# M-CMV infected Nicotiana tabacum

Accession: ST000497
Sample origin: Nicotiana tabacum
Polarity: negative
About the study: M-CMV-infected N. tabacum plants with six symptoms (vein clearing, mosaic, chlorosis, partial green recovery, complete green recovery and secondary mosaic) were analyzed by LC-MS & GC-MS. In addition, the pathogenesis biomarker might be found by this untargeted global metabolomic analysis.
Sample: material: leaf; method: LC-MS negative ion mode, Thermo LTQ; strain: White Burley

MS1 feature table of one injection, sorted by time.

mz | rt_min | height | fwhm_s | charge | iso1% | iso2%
461.2 | 4.11 | 1.1e3 | 5 | - | - | -
585.2 | 4.11 | 1.0e3 | 7 | - | - | -
272.4 | 4.11 | 1.0e3 | 7 | - | - | -
563.4 | 4.12 | 2.0e3 | 2 | - | - | -
382.3 | 4.12 | 1.4e3 | 2 | - | - | -
319.4 | 4.12 | 1.3e3 | 5 | - | - | -
673.3 | 4.12 | 1.0e3 | 2 | - | - | -
565.2 | 4.12 | 1.0e3 | 2 | - | - | -
480.3 | 4.12 | 2.1e3 | 4 | - | - | -
251.0 | 4.12 | 2.1e3 | 10 | - | - | -
779.6 | 4.12 | 1.8e3 | 2 | 1 | 59 | -
294.2 | 4.12 | 1.2e3 | 3 | - | - | -
345.3 | 4.13 | 4.2e3 | 5 | 1 | 31 | -
603.3 | 4.13 | 3.6e3 | 2 | - | - | -
915.6 | 4.13 | 2.0e3 | 3 | - | - | -
716.3 | 4.13 | 1.3e3 | 3 | - | - | -
399.2 | 4.13 | 1.2e3 | 7 | - | - | -
493.4 | 4.13 | 1.0e3 | 14 | - | - | -
263.2 | 4.14 | 2.9e3 | 3 | - | - | -
587.1 | 4.14 | 2.5e3 | 2 | 1 | 52 | 25
635.5 | 4.14 | 1.7e3 | 2 | 1 | 41 | -
837.0 | 4.14 | 1.5e3 | 5 | - | - | -
623.3 | 4.14 | 1.1e3 | 5 | - | - | -
311.3 | 4.15 | 1.4e3 | 3 | - | - | -
705.3 | 4.15 | 1.0e3 | 5 | - | - | -
465.4 | 4.15 | 1.4e3 | 4 | - | - | -
733.3 | 4.15 | 1.4e3 | 3 | - | - | -
439.2 | 4.15 | 1.2e3 | 5 | - | - | -
645.4 | 4.15 | 1.2e3 | 6 | - | - | -
356.8 | 4.15 | 1.1e3 | 4 | - | - | -
317.2 | 4.16 | 6.6e3 | 2 | - | - | -
204.2 | 4.16 | 5.7e3 | 2 | - | - | -
827.4 | 4.16 | 5.3e3 | 2 | 1 | 46 | 17
402.4 | 4.16 | 3.1e3 | 3 | - | - | -
316.2 | 4.16 | 2.8e3 | 3 | - | - | -
725.4 | 4.16 | 1.3e3 | 4 | - | - | -
631.0 | 4.16 | 1.1e3 | 7 | - | - | -
850.5 | 4.16 | 1.1e3 | 7 | - | - | -
338.1 | 4.16 | 1.1e3 | 2 | - | - | -
926.4 | 4.16 | 9.8e2 | 5 | - | - | -
411.0 | 4.17 | 6.6e3 | 3 | 1 | 27 | -
365.2 | 4.17 | 3.2e3 | 3 | - | - | -
607.4 | 4.17 | 2.4e3 | 4 | - | - | -
390.2 | 4.17 | 2.1e3 | 4 | - | - | -
774.4 | 4.17 | 1.7e3 | 3 | - | - | -
218.0 | 4.17 | 1.7e3 | 4 | - | - | -
662.2 | 4.17 | 1.3e3 | 3 | - | - | -
943.6 | 4.17 | 1.2e3 | 4 | - | - | -
701.6 | 4.17 | 1.2e3 | 2 | - | - | -
431.1 | 4.17 | 1.1e3 | 4 | - | - | -
734.3 | 4.17 | 1.1e3 | 5 | - | - | -
487.1 | 4.17 | 1.0e3 | 9 | - | - | -
363.1 | 4.18 | 1.0e4 | 2 | 1 | 13 | -
677.4 | 4.18 | 8.1e3 | 2 | 1 | 51 | -
253.2 | 4.18 | 4.7e3 | 3 | - | - | -
510.4 | 4.18 | 2.8e3 | 4 | - | - | -
388.5 | 4.18 | 1.9e3 | 2 | - | - | -
668.8 | 4.18 | 1.7e3 | 3 | - | - | -
366.2 | 4.18 | 1.4e3 | 2 | - | - | -
817.5 | 4.18 | 1.0e3 | 2 | - | - | -
699.5 | 4.18 | 1.8e3 | 3 | 1 | 53 | -
433.3 | 4.18 | 1.7e3 | 8 | - | - | -
459.5 | 4.18 | 1.6e3 | 2 | - | - | -
625.3 | 4.18 | 9.9e2 | 4 | - | - | -
154.2 | 4.19 | 4.2e3 | 3 | - | - | -
432.8 | 4.19 | 1.5e3 | 4 | - | - | -
421.4 | 4.19 | 1.5e3 | 2 | - | - | -
684.7 | 4.19 | 1.1e3 | 4 | - | - | -
824.5 | 4.19 | 1.0e3 | 11 | - | - | -
603.3 | 4.20 | 4.8e3 | 2 | 1 | 47 | -
801.5 | 4.20 | 2.0e3 | 2 | 1 | 68 | -
587.2 | 4.20 | 1.2e3 | 4 | - | - | -
803.4 | 4.21 | 4.0e3 | 5 | - | - | -
215.0 | 4.21 | 2.3e3 | 2 | - | - | -
301.3 | 4.21 | 2.3e3 | 4 | - | - | -
447.2 | 4.21 | 1.8e3 | 6 | - | - | -
275.2 | 4.21 | 1.4e3 | 2 | - | - | -
904.2 | 4.21 | 1.3e3 | 4 | - | - | -
569.2 | 4.21 | 1.2e3 | 8 | - | - | -
643.5 | 4.21 | 1.2e3 | 3 | - | - | -
335.2 | 4.21 | 1.1e3 | 6 | - | - | -
231.0 | 4.22 | 1.3e3 | 5 | - | - | -
703.2 | 4.22 | 9.9e2 | 3 | - | - | -
203.1 | 4.23 | 5.5e3 | 2 | - | - | -
271.3 | 4.23 | 2.5e3 | 3 | - | - | -
486.7 | 4.23 | 1.3e3 | 4 | - | - | -
401.4 | 4.23 | 1.1e3 | 5 | - | - | -
427.3 | 4.23 | 1.0e3 | 5 | - | - | -
321.2 | 4.24 | 6.5e3 | 2 | - | - | -
600.4 | 4.24 | 1.2e3 | 3 | - | - | -
490.4 | 4.24 | 1.2e3 | 4 | - | - | -
644.8 | 4.24 | 3.4e3 | 2 | - | - | -
254.6 | 4.24 | 2.3e3 | 6 | - | - | -
646.1 | 4.24 | 2.1e3 | 2 | 1 | 49 | -
376.3 | 4.24 | 1.5e3 | 3 | - | - | -
874.6 | 4.24 | 1.3e3 | 5 | - | - | -
645.2 | 4.25 | 2.9e3 | 4 | - | - | -
425.1 | 4.25 | 2.5e3 | 3 | 1 | 27 | -
333.3 | 4.25 | 1.9e3 | 2 | - | - | -
831.3 | 4.25 | 1.7e3 | 5 | 1 | 59 | -
